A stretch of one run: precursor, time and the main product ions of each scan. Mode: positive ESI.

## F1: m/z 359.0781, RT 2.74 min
99.0437=0.261
109.0953=0.201
134.9958=0.443
151.1131=0.316
152.9897=0.251
181.0481=0.753
187.0764=0.237
189.0054=0.342
199.0725=0.215
200.0571=0.459
200.1458=0.208
202.0048=0.201
202.0350=0.237
219.1079=0.261
220.0361=0.211
231.1025=0.311
238.0259=0.215
248.0823=0.237
249.1158=0.337
250.1157=0.218
251.1124=0.256
253.0520=0.387
255.0664=0.287
263.1620=0.251
269.0086=0.387
271.0512=0.359
319.0758=0.510
320.1025=1.000
321.1019=0.521
328.0040=0.242
329.0340=0.321
329.1049=0.290
332.2239=0.242
341.1049=0.215
353.1358=0.246
357.2428=0.215

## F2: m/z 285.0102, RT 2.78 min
98.9742=0.187
107.0820=0.165
123.1180=0.106
127.0702=0.150
139.0733=0.215
143.0714=0.134
156.0108=1.000
157.0831=0.219
158.0251=0.096
165.0288=0.037
210.0823=0.140
249.1463=0.132
251.1248=0.404
263.0224=0.230
265.8990=0.171
277.0555=0.209
283.1465=0.593

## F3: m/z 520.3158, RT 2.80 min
89.0582=0.062
133.0843=0.670
177.1105=0.190
179.0811=0.044
192.0797=0.058
219.1301=0.048
221.1314=0.076
236.9540=0.035
237.0096=0.057
239.1456=0.070
248.9184=0.063
248.9801=0.072
249.1178=0.038
271.9332=0.040
303.9130=0.047
309.1984=0.064
321.9673=0.062
325.1396=0.049
367.0619=0.050
370.8706=0.059
401.2663=0.049
441.2738=0.039
459.2708=0.079
460.2701=0.036
475.1989=0.048
480.4976=0.059
482.1457=0.039
485.8879=0.048
486.1281=0.047
498.4850=0.049
502.2584=0.037
503.3058=1.000
504.3126=0.142
505.1384=0.070
507.4992=0.403
507.9942=0.213

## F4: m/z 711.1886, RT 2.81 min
195.0763=0.284
291.0906=0.311
294.9699=0.396
306.1335=0.298
327.0139=0.191
331.0597=0.293
391.0958=0.160
392.0323=0.222
403.9539=0.342
441.0847=0.342
442.7345=0.187
444.0570=0.213
453.5487=0.320
454.4031=0.160
461.0977=0.142
485.7699=0.253
490.2776=0.213
490.3612=0.391
515.0475=0.293
515.4610=0.329
517.1722=0.200
519.1547=0.231
528.7287=0.187
532.1744=0.507
538.4380=0.422
549.1570=1.000
558.5004=0.320
565.9107=0.436
621.3218=0.511
636.6386=0.471
669.1704=0.373
685.4397=0.191
695.4158=0.227
701.1970=0.311
709.2444=0.204
709.3310=0.284

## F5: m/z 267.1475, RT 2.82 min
125.0223=0.326
131.0835=0.468
139.0478=0.472
163.1275=0.270
167.1146=0.077
177.9788=0.077
182.0686=0.344
190.9806=0.373
203.0713=0.356
205.1301=0.146
249.1076=1.000
249.1656=0.331
249.9795=0.412
250.1118=0.232
251.1163=0.266
263.1065=0.206
265.1633=0.279

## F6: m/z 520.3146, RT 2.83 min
148.0499=0.259
198.9315=0.211
223.1557=0.183
236.9609=0.142
246.9182=0.290
247.9799=0.240
263.1151=0.104
268.1524=0.107
275.0139=0.344
279.1267=0.256
279.9947=0.167
301.9230=0.145
318.9236=0.192
321.0924=0.177
339.1173=0.192
341.2335=0.142
342.8929=0.167
348.3002=0.322
371.3946=0.117
403.0946=0.158
425.1376=0.252
426.8450=0.189
451.1692=0.186
452.9626=0.249
475.9558=0.136
483.0412=0.120
498.5001=0.483
500.2739=0.117
502.8018=0.192
503.3052=0.388
505.2523=0.170
507.4962=1.000
508.0020=0.167
508.3621=0.155
510.0038=0.211
510.4944=0.202

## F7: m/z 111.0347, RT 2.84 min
85.2530=0.169
88.0220=0.536
89.5044=0.174
89.5420=0.055
90.5277=0.501
96.0069=0.147
98.5100=0.185
99.0137=0.409
99.5313=1.000

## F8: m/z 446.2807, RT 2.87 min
89.0586=0.075
103.0745=0.158
133.0864=0.143
147.1015=0.167
177.1125=0.138
221.1364=0.040
235.1520=0.049
309.1935=0.039
341.2115=0.038
429.2695=1.000
430.2741=0.273
431.2744=0.039

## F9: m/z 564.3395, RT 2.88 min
89.0591=0.070
131.0666=0.051
133.0821=0.231
145.0419=0.042
176.0808=0.043
177.1089=0.189
221.1161=0.059
221.1406=0.099
222.1508=0.044
237.1290=0.054
239.1532=0.040
241.1532=0.053
249.0882=0.048
265.1370=0.059
265.1609=0.088
273.0365=0.048
283.1450=0.045
283.1740=0.054
288.8997=0.041
291.0403=0.050
297.0377=0.041
318.0823=0.057
323.1365=0.045
326.0392=0.048
327.2019=0.052
339.0930=0.046
341.0636=0.040
394.0888=0.042
398.2553=0.045
404.0729=0.045
503.3188=0.038
504.2951=0.039
505.1457=0.065
547.3334=1.000
548.3367=0.536
549.3510=0.129

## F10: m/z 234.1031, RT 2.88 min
160.0588=0.507
161.0621=0.454
163.0300=0.498
170.0701=0.517
181.0374=0.681
183.0762=0.478
184.0003=0.266
189.0396=1.000
190.0831=0.285
193.0010=0.362
205.0727=0.440
209.0341=0.280
212.0613=0.362
212.1014=0.594
224.0949=0.338
227.9591=0.338

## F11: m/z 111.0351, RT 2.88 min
90.5248=1.000
97.0310=0.224
99.5323=0.327

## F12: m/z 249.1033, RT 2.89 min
131.0816=0.199
138.0563=0.125
159.0780=0.158
161.0987=0.205
170.0707=0.369
172.0432=0.188
175.0715=0.238
181.0620=0.197
187.0780=1.000
188.0668=0.274
190.0952=0.241
192.0715=0.158
194.9108=0.199
196.0173=0.310
198.0636=0.208
199.0439=0.277
203.0718=0.219
203.1027=0.152
204.0793=0.504
205.0808=0.374
206.0896=0.233
211.0565=0.238
217.0814=0.186
220.9495=0.272
221.1070=0.321
231.1033=0.313
232.0667=0.075
233.1178=0.083
235.0143=0.288

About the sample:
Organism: Homo sapiens
MS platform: maXis
Clinical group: healthy
Extract: ethanol-water 1:1
Method: C18 reverse phase, ESI positive, maXis
Material: facial skin swab
Data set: Shiseido skin samples
Tags: skin, beauty products
